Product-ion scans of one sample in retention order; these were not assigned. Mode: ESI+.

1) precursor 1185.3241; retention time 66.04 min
**Intense [over 30%]** 367.3601,462.4314,464.2692,518.4700,547.1125,555.4609,559.4421,560.3645,577.5533,730.8414,773.3542,779.2045,820.2894,831.0011,879.0111,881.9249,950.1304,951.6877,1083.9948,1137.6727,1141.9088,1168.0315
**Moderate [10 to 30%]** 266.2364,392.3022,531.4581,536.1752,554.5615,573.0336,576.3680,602.4901,682.9961,826.6405,919.5583,1139.2793
**Faint [up to 10%]** 985.9407

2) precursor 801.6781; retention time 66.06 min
**Intense [over 30%]** 183.9937,783.7261
**Moderate [10 to 30%]** 660.6632,784.6735

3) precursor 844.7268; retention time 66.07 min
**Intense [over 30%]** 183.9937,659.5735
**Moderate [10 to 30%]** 184.9939,703.7241,826.7283
**Faint [up to 10%]** 185.9781,465.4507,564.5006,588.4980,672.5363,689.4380,785.5715

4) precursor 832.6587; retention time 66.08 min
**Intense [over 30%]** 184.0719
**Moderate [10 to 30%]** 185.0754,691.6457
**Faint [up to 10%]** 265.2696,355.0682,649.5117,773.6186

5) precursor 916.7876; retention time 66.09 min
**Intense [over 30%]** 184.0721
**Moderate [10 to 30%]** 146.9809,601.5142,617.5074,619.5247,733.6044
**Faint [up to 10%]** 95.0849

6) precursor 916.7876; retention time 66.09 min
**Intense [over 30%]** 601.5496,617.5482,619.5593,857.5951,899.7870
**Moderate [10 to 30%]** 618.5304,881.8538,898.7310
**Faint [up to 10%]** 573.5676,589.6038,591.5562,594.6970,595.5833,599.4770,600.5336,602.5525,603.6011,615.4773,616.5356,629.6288,642.6346,643.6274,733.6400,858.7952

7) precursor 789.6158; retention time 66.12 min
**Intense [over 30%]** 183.9930,772.6223
**Moderate [10 to 30%]** 185.0022,468.3905,469.4051,470.3533,648.6251
**Faint [up to 10%]** 467.4716,491.5136,492.4095,546.5311,572.5449,574.4573,771.6559

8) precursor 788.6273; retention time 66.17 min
**Intense [over 30%]** 184.0214,491.4168,771.6432
**Moderate [10 to 30%]** 467.3826,468.4207,469.4241,517.4050,545.4539,573.5017,599.5297
**Faint [up to 10%]** 515.5032,519.4047,547.4331,571.5333,647.5457,753.6744,770.5845

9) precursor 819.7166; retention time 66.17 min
**Intense [over 30%]** 184.0720
**Moderate [10 to 30%]** 185.0755,186.0762
**Faint [up to 10%]** 124.9990

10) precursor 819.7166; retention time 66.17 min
**Intense [over 30%]** 183.9878,185.0095
**Moderate [10 to 30%]** 185.9748,801.7710
**Faint [up to 10%]** 800.7760

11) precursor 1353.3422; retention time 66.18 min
**Intense [over 30%]** 341.0374,355.1212,356.1284,371.1215,429.1527,430.1124,445.2008
**Moderate [10 to 30%]** 326.9498,342.9445,357.0948,372.0111,373.1093,431.0339,446.9356,503.1388,519.2549,706.5164,728.9454,886.2976,1336.3030
**Faint [up to 10%]** 328.9874,341.9928,414.8414,432.0179,533.5117,599.6791,629.6424,656.2927,667.6312,735.3147,787.4401,963.0870,1294.0046

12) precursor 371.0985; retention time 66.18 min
**Intense [over 30%]** 116.9673,195.0346,285.0078
**Moderate [10 to 30%]** 299.0598
**Faint [up to 10%]** 118.9829,149.0440,266.9973,268.9486,268.9755,281.0495

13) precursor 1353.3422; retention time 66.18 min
**Intense [over 30%]** 341.0110,355.1114,356.0984,371.1523,415.0307,429.1206,445.0734,446.1977
**Moderate [10 to 30%]** 281.3192,325.0206,342.1221,372.1217,430.0893,503.2901,519.0680,520.1775,963.1718,1098.7870,1336.0376
**Faint [up to 10%]** 326.9243,343.0966,381.3628,401.3123,402.0023,510.4613,522.1860,601.6779,629.3376,726.6860,769.6722,830.6091,909.3561,1149.2517,1308.9191

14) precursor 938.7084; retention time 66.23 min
**Intense [over 30%]** 593.4803,619.4489,921.7117
**Moderate [10 to 30%]** 576.5031,577.5162,617.4527,643.4762,645.4838,903.8140
**Faint [up to 10%]** 267.1215,309.1990,311.2368,335.2314,575.5886,591.5977,595.5499,621.5234,623.6331,641.4910,665.5353,669.5751,671.5867,920.6511

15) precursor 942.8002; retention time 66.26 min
**Intense [over 30%]** 615.4799,641.6158,883.6974,924.8732,925.8174
**Moderate [10 to 30%]** 367.2931,595.4675,613.5020,619.6653,620.7034,621.6496,623.5502,625.5840,626.6162,627.4815,643.6669,644.6534,645.6396,661.5372,662.5011,667.6002,668.5697,669.6106,685.7440,686.6016,687.6283,691.5635,759.7472,879.8367,882.3517
**Faint [up to 10%]** 594.5366,596.5008,597.7162,642.7080,665.6047,907.9214

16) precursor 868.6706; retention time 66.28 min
**Intense [over 30%]** 183.9864,727.6885
**Moderate [10 to 30%]** 683.5801,825.6521
**Faint [up to 10%]** 549.5482,551.4722,613.5048,850.7000

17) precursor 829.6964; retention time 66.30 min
**Intense [over 30%]** 184.0363,688.7643,811.6791
**Moderate [10 to 30%]** 547.5654,688.0494,770.6569
**Faint [up to 10%]** 398.3265,529.6111,534.4387,562.7900,563.5660,573.5945,574.4476,577.3051,602.6981,645.5760,682.7003,693.6882,771.4884,794.7546,799.6959,800.4277,812.7440

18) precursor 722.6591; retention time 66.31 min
**Intense [over 30%]** 184.0720
**Moderate [10 to 30%]** 185.0754,186.0758
**Faint [up to 10%]** 100.1117,104.8711,134.8246,157.0140,237.2437,259.0739,273.0428,321.3129,338.8443,409.8857,446.0091,606.3405,686.1132,703.6807

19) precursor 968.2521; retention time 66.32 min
**Intense [over 30%]** 281.0348,282.0130,341.0346,355.1399,356.0598,429.0977,430.1022,431.1053,503.1360,504.1062,505.1239
**Moderate [10 to 30%]** 266.9736,283.0146,342.0583,343.0443,357.0527,685.5917
**Faint [up to 10%]** 221.1323,249.0036,251.0111,267.9928,299.0660,324.9348,367.2636,415.0385,417.1523,489.2161,617.6990,619.5453,620.6729,670.6019,683.6646,686.6337,711.6498,949.9613,950.8521

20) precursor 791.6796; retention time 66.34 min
**Intense [over 30%]** 184.0719
**Moderate [10 to 30%]** 185.0755,492.4093,493.4122,494.4168
**Faint [up to 10%]** 95.0850,601.5060,602.5090

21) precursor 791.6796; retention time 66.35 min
**Intense [over 30%]** 774.6627
**Moderate [10 to 30%]** 492.4177,493.3912,494.4067,601.4951,602.5220
**Faint [up to 10%]** 184.0038,491.4130,495.4107,600.5250,756.7424,773.6594

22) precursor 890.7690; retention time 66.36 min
**Intense [over 30%]** 575.5062,577.5432,591.4764,593.5342,617.4780,873.7012
**Moderate [10 to 30%]** 831.5609
**Faint [up to 10%]** 544.4415,545.4861,569.4584,570.4452,571.5676,603.4714,619.5267,623.4932,855.7834

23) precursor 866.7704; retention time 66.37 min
**Intense [over 30%]** 183.9577,567.4634,593.4395,725.6205,807.5325,849.6747
**Moderate [10 to 30%]** 518.3878,519.3842,566.5792,569.4767,570.5005,578.5029,579.5372,592.4690,681.6396,831.7916,848.7485
**Faint [up to 10%]** 517.3533,521.5387,552.5488,553.5197,565.3639,571.5215,572.5458,573.5109,577.6198,591.5103,594.3018,596.4307,597.5388,611.5333,623.6327,648.5956,649.5867,651.6013,683.7131

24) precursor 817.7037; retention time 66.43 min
**Intense [over 30%]** 183.9999
**Moderate [10 to 30%]** 185.0202,799.7297

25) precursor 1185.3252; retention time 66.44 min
**Intense [over 30%]** 623.3917,663.6186,812.9637,905.5859,908.7531,1029.9882,1127.0229,1167.2390
**Moderate [10 to 30%]** 406.5004,575.4573,609.6382,657.3843,711.4464,769.0271,789.5745,849.4396,940.9506
**Faint [up to 10%]** 526.9982,577.5762

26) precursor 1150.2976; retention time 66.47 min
**Intense [over 30%]** 237.0775,238.0781,239.0741
**Moderate [10 to 30%]** 240.0744
**Faint [up to 10%]** 208.0348,223.0619,225.0585,241.0706,355.0728

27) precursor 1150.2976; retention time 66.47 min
**Intense [over 30%]** 236.9638,238.0624,239.1335,240.0193,313.1190,342.9332,372.1182,433.1714,464.4274,611.2514,832.7980,834.4991,1090.7753,1091.9291
**Moderate [10 to 30%]** 311.1002,312.0688,341.0344,342.1555,344.9581,371.0552,373.1950,386.2930,431.0608,433.9618,523.4194,524.4821,608.1183,609.2618,651.6742,655.8048,686.3250,760.9110,835.6842,1117.0049,1131.9437,1132.9614

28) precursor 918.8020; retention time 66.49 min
**Intense [over 30%]** 591.5479,601.5638,602.6161,603.6776,617.5162,618.5215,619.5295,620.5493,621.6088,643.5357,883.7012,900.7517,901.7665
**Moderate [10 to 30%]** 550.4263,597.7640,604.6590,605.6522,608.5547,615.5959,639.0411,639.6456,641.4151,645.6123,663.5394,733.6715,859.7317
**Faint [up to 10%]** 573.5902,593.5684,595.5658,598.5867,599.6537,614.7241,649.7173,735.5952,755.8177,855.7738

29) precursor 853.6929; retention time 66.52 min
**Intense [over 30%]** 164.0072,184.0720,690.6427,712.6249
**Moderate [10 to 30%]** 120.9654,185.0756

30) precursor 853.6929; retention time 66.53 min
**Intense [over 30%]** 712.6644,810.6272
**Moderate [10 to 30%]** 794.6415
**Faint [up to 10%]** 183.9965,597.5135,690.7162,711.6318,730.6809,809.5653,835.6633,836.6670

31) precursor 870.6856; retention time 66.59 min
**Intense [over 30%]** 183.9863
**Moderate [10 to 30%]** 685.6273
**Faint [up to 10%]** 184.9924,542.4667,591.5209,592.4822,613.6267,614.6591,615.5745,708.7701,729.6946,852.8206,853.8168

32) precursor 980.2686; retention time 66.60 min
**Intense [over 30%]** 149.0440,221.0829,225.0413,239.0934,281.0493,285.0081,299.0599,341.0160,355.0679,359.0262,415.0345
**Moderate [10 to 30%]** 167.0545,344.9742,429.0862
**Faint [up to 10%]** 295.1015,400.9805,418.9922,474.9980

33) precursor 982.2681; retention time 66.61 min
**Intense [over 30%]** 149.0437,167.0543,221.0827,225.0411,239.0930,281.0487,285.0076,299.0594,300.0608,341.0165,355.0674,356.0676,359.0258,360.0261,361.0234
**Moderate [10 to 30%]** 222.0833,223.0798,226.0416,282.0492,283.0468,286.0072,301.0574,342.0159,343.0127,344.9737,357.0671,415.0345,417.0319,429.0875
**Faint [up to 10%]** 150.0418,151.0394,227.0354,240.0917,287.0041,345.9737,416.0350

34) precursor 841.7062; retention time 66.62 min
**Intense [over 30%]** 183.9877
**Moderate [10 to 30%]** 494.3946,495.4126,496.3938,782.6299,823.6818,824.6353
**Faint [up to 10%]** 493.3602,656.7039,781.6323

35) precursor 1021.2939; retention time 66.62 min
**Intense [over 30%]** 308.2805,498.3889,691.5079,692.6944,693.6107,694.5715,720.8356,909.8292,947.9261,961.8561,1004.7499,1005.7776
**Moderate [10 to 30%]** 389.3624,418.1927,599.5478,627.3014,661.8802,696.6459,717.4984,718.6781,719.6238,722.6344,758.3768,765.7114,829.8877,840.8186
**Faint [up to 10%]** 237.0900,293.0951,414.1868,441.5064,554.3986,579.5259,831.7098,899.6282,902.4760

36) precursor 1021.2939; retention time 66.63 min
**Intense [over 30%]** 691.4477,692.5856,718.5226
**Moderate [10 to 30%]** 693.5779,717.6158,719.5625
**Faint [up to 10%]** 386.3440,594.5830,612.4303,627.3446,697.6538,711.5541,737.7882,744.5802,764.7465,841.1202,842.0195,858.8888,903.9208,989.0356,1003.8289

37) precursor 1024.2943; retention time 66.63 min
**Intense [over 30%]** 237.1308,249.0196,280.9896,316.2529,340.9036,355.1409,371.0139,414.2286,429.1861,445.1777,630.5164,691.5204,905.5031,963.5468,1006.9421
**Moderate [10 to 30%]** 292.1399,343.1189,384.3024,386.1922,415.0492,442.3400,606.6044,631.3020,677.6741,694.4336,695.7993,732.6505,740.5221,783.7258,834.8658,885.8352,924.8586,964.8300,965.5804,987.7878,994.9017

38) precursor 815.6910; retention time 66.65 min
**Intense [over 30%]** 184.0333,798.6903
**Moderate [10 to 30%]** 518.4180,519.4643,520.4310,598.4999,797.6924
**Faint [up to 10%]** 517.4404,597.4659,626.5166,780.6571

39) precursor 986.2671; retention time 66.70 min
**Intense [over 30%]** 281.0064,281.9982,282.9825,284.0468,342.9532,357.0730,357.9832,430.1041,431.0477,432.0618,433.0667,434.0852,505.1584,506.1467,507.1177,508.1557
**Moderate [10 to 30%]** 285.0546,341.0233,342.0748,344.0599,345.0275,355.0266,356.0819,359.0641,417.1558,429.1966,504.2048,509.2245,969.3000
**Faint [up to 10%]** 267.0878,268.0363,299.0665,360.1112,418.0208,435.1797,730.0638

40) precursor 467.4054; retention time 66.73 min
**Intense [over 30%]** 109.0574,183.1174,211.1341
**Moderate [10 to 30%]** 123.0994,137.1814
**Faint [up to 10%]** 155.0407,165.1754

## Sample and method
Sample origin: Mus musculus
Strain: C57BL/6J
Material: lung
Method: LC-MS/MS lipidomics, HSS T3 column, Velos Orbitrap, positive mode
Data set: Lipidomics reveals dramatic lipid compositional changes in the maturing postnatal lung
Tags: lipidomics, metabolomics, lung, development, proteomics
